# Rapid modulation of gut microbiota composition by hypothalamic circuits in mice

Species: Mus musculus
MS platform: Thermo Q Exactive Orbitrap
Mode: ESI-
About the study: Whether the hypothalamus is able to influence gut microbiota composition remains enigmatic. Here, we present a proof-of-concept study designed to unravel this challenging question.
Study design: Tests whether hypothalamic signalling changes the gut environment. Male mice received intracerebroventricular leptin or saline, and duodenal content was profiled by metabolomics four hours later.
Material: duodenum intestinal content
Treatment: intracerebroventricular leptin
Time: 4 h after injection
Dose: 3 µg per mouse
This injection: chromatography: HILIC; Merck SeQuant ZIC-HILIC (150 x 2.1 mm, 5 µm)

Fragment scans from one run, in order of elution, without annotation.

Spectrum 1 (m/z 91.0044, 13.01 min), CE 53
pic 71.3489 / 999, pic 89.1865 / 943, pic 63.5867 / 892, pic 54.7330 / 880, pic 67.0727 / 874, pic 52.5023 / 870

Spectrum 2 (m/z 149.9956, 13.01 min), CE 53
pic 149.9955 / 999, pic 91.9933 / 726, pic 91.9884 / 704, pic 141.1720 / 679

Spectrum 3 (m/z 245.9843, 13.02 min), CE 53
pic 61.9883 / 999, pic 91.9903 / 35, pic 147.8077 / 30, pic 103.9872 / 26

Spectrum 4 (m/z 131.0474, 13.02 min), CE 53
pic 74.0252 / 999, pic 91.9913 / 484, pic 87.0575 / 437, pic 86.9407 / 390, pic 125.9862 / 355

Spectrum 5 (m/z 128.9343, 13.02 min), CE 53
pic 84.9438 / 999, pic 114.5387 / 220, pic 79.3007 / 219, pic 54.7200 / 200, pic 57.9949 / 198, pic 67.4468 / 195, pic 67.4505 / 180

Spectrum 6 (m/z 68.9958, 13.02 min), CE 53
pic 54.0524 / 999

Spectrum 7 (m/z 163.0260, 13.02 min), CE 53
pic 62.8731 / 999, pic 94.3852 / 984, pic 80.4383 / 925, pic 113.3594 / 925, pic 55.8694 / 901, pic 80.2308 / 848

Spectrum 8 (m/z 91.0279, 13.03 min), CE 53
pic 84.7349 / 999, pic 87.4494 / 927, pic 66.9341 / 915, pic 84.2969 / 910, pic 51.5329 / 836

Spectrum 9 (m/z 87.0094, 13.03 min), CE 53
pic 87.0100 / 999, pic 73.1236 / 818, pic 52.1093 / 735

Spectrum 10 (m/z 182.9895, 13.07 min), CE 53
pic 68.9959 / 999, pic 112.9871 / 250

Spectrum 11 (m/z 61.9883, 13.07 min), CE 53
pic 61.9883 / 999

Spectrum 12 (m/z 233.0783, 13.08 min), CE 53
pic 78.9593 / 999, pic 91.9904 / 265, pic 96.9708 / 226, pic 136.0517 / 194, pic 98.9285 / 186, pic 164.9571 / 181, pic 102.0570 / 179, pic 74.0250 / 175, pic 225.2034 / 166, pic 186.1451 / 163

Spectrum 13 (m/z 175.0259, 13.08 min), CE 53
pic 78.9595 / 999, pic 87.0092 / 408, pic 53.4550 / 298, pic 114.0224 / 270, pic 138.4271 / 269, pic 87.3699 / 268, pic 172.7477 / 251, pic 62.5550 / 247, pic 87.2504 / 244, pic 53.4525 / 243, pic 56.3796 / 239, pic 52.2727 / 236

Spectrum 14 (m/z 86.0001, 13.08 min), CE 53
pic 86.0002 / 999, pic 58.5999 / 181, pic 60.5485 / 181, pic 83.6053 / 164, pic 56.3658 / 158, pic 62.3708 / 147

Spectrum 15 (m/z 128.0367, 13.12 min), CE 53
pic 128.0368 / 999, pic 91.9891 / 71, pic 91.9939 / 67, pic 92.9632 / 63

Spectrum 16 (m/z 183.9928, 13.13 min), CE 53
pic 68.9959 / 999, pic 69.9994 / 357, pic 117.9937 / 120, pic 131.0829 / 106, pic 62.9325 / 101

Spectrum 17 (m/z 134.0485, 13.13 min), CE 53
pic 134.0487 / 999, pic 107.0381 / 380, pic 72.0178 / 360, pic 116.0089 / 257

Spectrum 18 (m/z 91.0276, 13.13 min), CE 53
pic 80.7072 / 999, pic 66.6895 / 921, pic 85.5012 / 844

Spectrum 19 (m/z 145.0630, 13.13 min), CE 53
pic 86.6359 / 999, pic 62.7326 / 728

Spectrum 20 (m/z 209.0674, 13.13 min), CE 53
pic 91.9920 / 999, pic 91.3622 / 618, pic 107.9456 / 611, pic 72.4258 / 567, pic 53.9442 / 505

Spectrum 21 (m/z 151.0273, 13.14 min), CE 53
pic 151.0277 / 999, pic 91.9913 / 839, pic 105.8674 / 570, pic 61.9136 / 500, pic 52.0665 / 435

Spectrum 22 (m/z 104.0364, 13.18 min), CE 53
pic 74.0249 / 999, pic 72.0093 / 729, pic 104.0365 / 636, pic 58.0800 / 161

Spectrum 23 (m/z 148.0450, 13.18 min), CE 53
pic 91.9909 / 999, pic 91.0044 / 621, pic 58.7710 / 472, pic 65.5920 / 471, pic 50.9787 / 440

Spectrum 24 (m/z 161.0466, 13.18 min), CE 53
pic 91.9925 / 999, pic 111.3139 / 589, pic 105.1969 / 487, pic 159.0537 / 480, pic 55.2714 / 433, pic 67.5278 / 407

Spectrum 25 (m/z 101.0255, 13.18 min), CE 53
pic 89.3264 / 999, pic 55.6542 / 935, pic 54.8445 / 881, pic 50.8333 / 874, pic 56.9851 / 867

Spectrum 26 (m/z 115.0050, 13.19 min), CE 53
pic 91.9925 / 999, pic 73.6882 / 454, pic 88.9001 / 446, pic 81.3564 / 427, pic 70.6753 / 406, pic 58.6802 / 399, pic 52.5938 / 376, pic 66.4851 / 369

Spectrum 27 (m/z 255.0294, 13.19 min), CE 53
pic 61.9882 / 999, pic 153.0671 / 198, pic 137.1957 / 191, pic 81.2263 / 170, pic 78.5287 / 155, pic 66.3137 / 147

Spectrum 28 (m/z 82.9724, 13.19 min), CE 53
pic 66.9594 / 999, pic 71.7429 / 955, pic 79.6544 / 913, pic 77.2970 / 873, pic 50.1010 / 750, pic 51.2303 / 703

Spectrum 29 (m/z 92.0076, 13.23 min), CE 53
pic 64.7659 / 999, pic 89.4026 / 855, pic 57.9526 / 777

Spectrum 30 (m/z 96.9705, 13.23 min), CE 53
pic 78.9595 / 999, pic 96.9707 / 78, pic 79.9576 / 14
